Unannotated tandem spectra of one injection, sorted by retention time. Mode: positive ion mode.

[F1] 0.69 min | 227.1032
strong (>30%): 227.104 207.052
medium (5-30%): 184.967 181.950 161.065 163.936 153.958 141.956 108.982 128.948

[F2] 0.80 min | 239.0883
strong (>30%): 239.086
medium (5-30%): 206.147 220.102 183.912 89.058 117.981 205.935 111.078 213.923 203.922

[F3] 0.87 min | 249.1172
strong (>30%): 249.117
medium (5-30%): 207.056 227.112 161.064 189.041 145.025 147.902 126.040 154.018 196.087

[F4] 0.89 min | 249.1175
strong (>30%): 249.117
medium (5-30%): 227.095 205.090 163.028 207.052 183.080
weak (<5%): 152.061 238.909 215.062 203.941

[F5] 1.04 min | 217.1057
strong (>30%): 217.104 173.081
medium (5-30%): 111.046 160.081 133.927 152.991 175.973 194.991 199.095
weak (<5%): 155.064

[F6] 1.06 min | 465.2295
strong (>30%): 465.231
weak (<5%): 393.166 365.861 209.097 422.309 379.849 410.849 316.852 227.205 339.201

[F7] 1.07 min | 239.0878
strong (>30%): 239.084
medium (5-30%): 214.920 109.098 81.072 114.987 213.922 204.877 205.922 125.055 211.077

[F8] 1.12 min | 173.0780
strong (>30%): 173.079
medium (5-30%): 84.960 149.962 150.018 88.012 102.971 140.955 118.910 96.939 132.002

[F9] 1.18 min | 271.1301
strong (>30%): 271.130
medium (5-30%): 207.053 251.080 181.043 171.120 145.020 239.067 168.924 147.147 199.052

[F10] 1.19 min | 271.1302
strong (>30%): 271.130 251.083
medium (5-30%): 207.055 145.016 247.050 119.004 96.049 107.087 163.017 174.073

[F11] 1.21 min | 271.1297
strong (>30%): 271.130
medium (5-30%): 251.080 181.048 161.061 256.120 196.085 237.105 256.897 161.050 164.912

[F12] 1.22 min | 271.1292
strong (>30%): 271.131
medium (5-30%): 251.079 183.076 240.119 117.036 119.000 147.050 189.038 231.057 249.123

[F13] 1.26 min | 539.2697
strong (>30%): 539.267
medium (5-30%): 481.264
weak (<5%): 482.273 479.032 507.505 381.187 331.362 419.224 444.840 125.106

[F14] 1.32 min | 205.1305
strong (>30%): 205.129 178.119
medium (5-30%): 196.128
weak (<5%): 165.966 135.947 102.973 144.994 136.955 159.966 177.074

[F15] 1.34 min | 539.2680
strong (>30%): 539.266
medium (5-30%): 481.254
weak (<5%): 482.273 460.494 370.738 278.179 504.907 418.029 409.967 241.888

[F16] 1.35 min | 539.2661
strong (>30%): 539.267 481.262
medium (5-30%): 537.210
weak (<5%): 403.385 441.149 372.757 536.211 482.251 380.855 338.911

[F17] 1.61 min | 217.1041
strong (>30%): 217.105
medium (5-30%): 128.946 173.074 192.065 113.965 193.957 201.926 192.997

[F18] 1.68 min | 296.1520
strong (>30%): 227.948 175.104 274.073 85.063 87.042 294.142 221.999 114.057 165.063 89.059

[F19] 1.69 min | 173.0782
strong (>30%): 173.080 145.074 84.963 136.072 150.015 150.077 113.107
medium (5-30%): 153.005 109.097 149.940

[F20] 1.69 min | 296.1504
strong (>30%): 296.150 288.787
medium (5-30%): 263.077 83.089 257.257 89.060 281.153 251.079 187.919 250.932

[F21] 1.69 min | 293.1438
strong (>30%): 293.147
medium (5-30%): 273.890 288.144 161.065 89.059 189.044 237.114 280.904 251.084 207.051

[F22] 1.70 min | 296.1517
strong (>30%): 296.150
medium (5-30%): 294.141 273.909 162.100 232.936 207.051 284.882 145.007 89.058 227.944

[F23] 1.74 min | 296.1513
strong (>30%): 296.151
medium (5-30%): 198.968 176.041 163.903 294.145 272.195 272.915 96.938 204.933 247.158

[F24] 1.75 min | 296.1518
strong (>30%): 296.155 294.143 273.899 200.132
medium (5-30%): 285.891 137.964 184.089 240.998 147.046 147.066

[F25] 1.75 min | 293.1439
strong (>30%): 293.143 207.056
medium (5-30%): 277.102 269.096 245.893 241.031 95.087 227.104 91.077 163.024

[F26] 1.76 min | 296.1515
strong (>30%): 296.151 294.144
medium (5-30%): 142.980 155.069 277.294 90.976 161.134 147.067 278.902 177.108

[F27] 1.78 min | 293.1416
strong (>30%): 293.141
medium (5-30%): 207.058 263.908 181.038 208.057 116.930 251.073 145.016 287.142 229.057

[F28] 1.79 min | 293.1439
strong (>30%): 293.142
medium (5-30%): 89.060 163.024 239.238
weak (<5%): 144.084 267.921 174.072 270.141 233.070 193.074

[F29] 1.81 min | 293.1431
strong (>30%): 293.143
medium (5-30%): 163.032 155.974 89.060 103.042 140.051 248.081 225.061 261.027 273.894

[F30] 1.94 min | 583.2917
strong (>30%): 583.293
medium (5-30%): 525.291 526.285
weak (<5%): 455.184 506.237 310.146 532.226 361.190 105.076 235.118

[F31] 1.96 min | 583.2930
strong (>30%): 583.293
medium (5-30%): 525.282
weak (<5%): 526.282 433.201 452.982 389.187 472.945 285.927 349.792 509.775

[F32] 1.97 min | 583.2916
strong (>30%): 583.293
medium (5-30%): 525.288
weak (<5%): 527.288 526.291 481.282 360.865 558.882 129.069 185.098 475.780

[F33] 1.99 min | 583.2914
strong (>30%): 583.293 525.291
weak (<5%): 526.292 488.775 243.118 451.949 446.873 264.909 547.771 212.882

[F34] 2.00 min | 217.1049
strong (>30%): 217.103
medium (5-30%): 139.073 90.949 111.046 205.987 119.961

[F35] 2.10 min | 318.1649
strong (>30%): 318.168
medium (5-30%): 294.915 251.892 241.144 250.863 151.025 314.924 272.926 276.943 296.915

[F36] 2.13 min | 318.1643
strong (>30%): 318.166
medium (5-30%): 133.088 221.136 89.056 154.076 316.153 298.140 177.113 194.990 246.907

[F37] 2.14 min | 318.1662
strong (>30%): 318.165
medium (5-30%): 133.083 194.952 89.060 259.104 98.975 257.755 120.049 139.088
weak (<5%): 232.931

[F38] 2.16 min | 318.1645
strong (>30%): 318.165
weak (<5%): 315.667 124.081 102.068 307.870 255.235 263.074 87.045 306.978 160.993

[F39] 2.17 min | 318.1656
strong (>30%): 318.167
medium (5-30%): 268.903
weak (<5%): 84.083 89.058 258.108 295.114 242.194 307.381 177.128 312.860

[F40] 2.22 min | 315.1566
strong (>30%): 315.158
medium (5-30%): 207.053 163.028 144.077 233.068 166.089
weak (<5%): 145.014 251.080 181.039 293.143

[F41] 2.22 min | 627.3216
strong (>30%): 627.318
medium (5-30%): 569.318
weak (<5%): 570.316 625.352 303.145 470.492 363.167 525.278 557.095 285.101

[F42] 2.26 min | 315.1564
strong (>30%): 315.157
medium (5-30%): 251.077 277.099 181.038 207.054 163.029
weak (<5%): 80.055 89.060 189.044 152.062

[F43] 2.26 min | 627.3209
strong (>30%): 627.321
medium (5-30%): 569.315 570.317
weak (<5%): 363.164 264.028 539.264 625.284 211.108 624.305 583.295

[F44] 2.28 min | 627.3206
strong (>30%): 627.320
medium (5-30%): 569.314
weak (<5%): 570.321 625.315 568.256 287.141 356.093 381.985 319.138 566.298

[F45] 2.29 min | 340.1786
strong (>30%): 340.178
medium (5-30%): 89.058
weak (<5%): 133.087 102.066 207.054 174.075 161.064 189.098 216.103 298.080

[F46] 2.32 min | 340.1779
strong (>30%): 340.178
weak (<5%): 89.060 338.171 133.085 155.096 338.669 337.166 124.080

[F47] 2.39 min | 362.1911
strong (>30%): 362.191
medium (5-30%): 89.059 133.086
weak (<5%): 359.684 177.111 124.079 360.183 102.066 80.052 144.078

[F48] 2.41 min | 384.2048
strong (>30%): 384.204
medium (5-30%): 381.697
weak (<5%): 89.060 133.083 177.111 166.092 382.195 144.073 188.102 146.092

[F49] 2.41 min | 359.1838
strong (>30%): 89.059 359.182 133.085 177.112
medium (5-30%): 251.080 102.068 207.053 146.094 166.093 103.035

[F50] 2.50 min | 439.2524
strong (>30%): 89.060 133.085 166.089 177.113 144.077
medium (5-30%): 188.105 437.236 221.141 283.167 155.100

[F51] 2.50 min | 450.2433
strong (>30%): 450.244
medium (5-30%): 133.085 89.060 447.233
weak (<5%): 166.089 447.732 177.112 221.137 80.054 144.078

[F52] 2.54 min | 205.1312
strong (>30%): 205.131
medium (5-30%): 178.120

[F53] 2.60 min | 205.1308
strong (>30%): 205.128
medium (5-30%): 178.119 194.063 183.033 196.132 179.002 188.112 186.928 109.970 111.842

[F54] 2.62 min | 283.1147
strong (>30%): 283.116
medium (5-30%): 281.091 281.143 158.085 156.977 224.095 238.200 195.027 81.069 219.877

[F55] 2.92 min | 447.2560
strong (>30%): 447.256
medium (5-30%): 430.331
weak (<5%): 128.069 445.244 431.335 161.133 428.310 421.155 389.802 181.048

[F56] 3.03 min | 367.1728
strong (>30%): 367.175 307.149
medium (5-30%): 247.130 365.157 107.085 365.185 307.114 308.112 225.148 81.072

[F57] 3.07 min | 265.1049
strong (>30%): 265.101
medium (5-30%): 263.159 121.107 179.113 139.016 143.094 218.154 193.045 167.992 116.985

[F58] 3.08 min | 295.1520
strong (>30%): 295.148
medium (5-30%): 236.144 237.106 194.156 145.052 235.127 151.114 272.960 120.084 173.130

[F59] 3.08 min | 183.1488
strong (>30%): 156.137 183.151 159.970
medium (5-30%): 131.974 97.970 141.959 157.140 178.991 117.980 165.004

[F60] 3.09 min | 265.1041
strong (>30%): 263.169 102.089 161.081 143.020 145.049 163.089 121.004 134.098 150.092 209.153

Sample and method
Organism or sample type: Homo sapiens
Acquired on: maXis
Study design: Fecal swab extracts from American Gut participants were profiled by untargeted LC-MS/MS. The design compares people who eat more than 30 types of plants per week with those who eat fewer than 10.
Material: feces (swab extract)
Extract: 90% ethanol-water
Project: AMG Veg 500 09222016
MassIVE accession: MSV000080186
